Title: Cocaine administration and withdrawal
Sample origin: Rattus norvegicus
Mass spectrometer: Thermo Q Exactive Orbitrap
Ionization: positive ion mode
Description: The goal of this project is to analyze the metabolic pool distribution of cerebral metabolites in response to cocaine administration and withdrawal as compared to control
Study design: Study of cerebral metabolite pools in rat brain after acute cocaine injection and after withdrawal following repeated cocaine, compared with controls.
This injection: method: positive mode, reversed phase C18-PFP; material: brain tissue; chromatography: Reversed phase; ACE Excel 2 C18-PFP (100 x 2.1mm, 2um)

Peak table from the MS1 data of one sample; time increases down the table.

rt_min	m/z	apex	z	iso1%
4.89	253.1	7.6e4	-	-
4.89	375.1	6.2e4	-	-
4.89	263.0	5.8e4	-	-
4.89	265.0	5.3e4	-	-
4.89	893.6	4.7e4	-	-
4.89	891.0	4.5e4	-	-
4.89	913.9	4.0e4	-	-
4.89	262.2	3.7e4	-	-
4.89	404.0	3.6e4	-	-
4.89	941.5	3.4e4	-	-
4.89	390.1	3.4e4	-	-
4.89	898.5	2.9e4	-	-
4.89	345.3	2.9e4	1	35
4.90	376.8	9.3e4	1	17
4.90	405.3	7.5e4	-	-
4.90	376.0	6.1e4	-	-
4.90	365.1	5.0e4	1	35
4.90	844.8	4.2e4	-	-
4.90	410.0	4.2e4	-	-
4.90	406.4	4.1e4	-	-
4.90	407.4	3.9e4	-	-
4.90	294.8	3.3e4	-	-
4.90	264.4	3.3e4	-	-
4.90	502.4	3.2e4	-	-
4.90	408.9	3.0e4	-	-
4.90	390.6	2.9e4	-	-
4.90	930.8	2.8e4	-	-
4.91	293.8	6.4e4	-	-
4.91	408.3	4.2e4	-	-
4.91	270.1	3.6e4	-	-
4.91	252.5	2.9e4	-	-
4.91	296.3	2.9e4	-	-
4.92	817.1	5.0e4	-	-
4.92	293.0	4.1e4	-	-
4.92	286.2	3.3e4	-	-
4.93	909.3	2.9e4	-	-
4.93	888.0	2.9e4	-	-
4.94	960.2	3.1e4	-	-
4.94	915.2	3.1e4	-	-
4.95	505.5	6.9e4	1	33
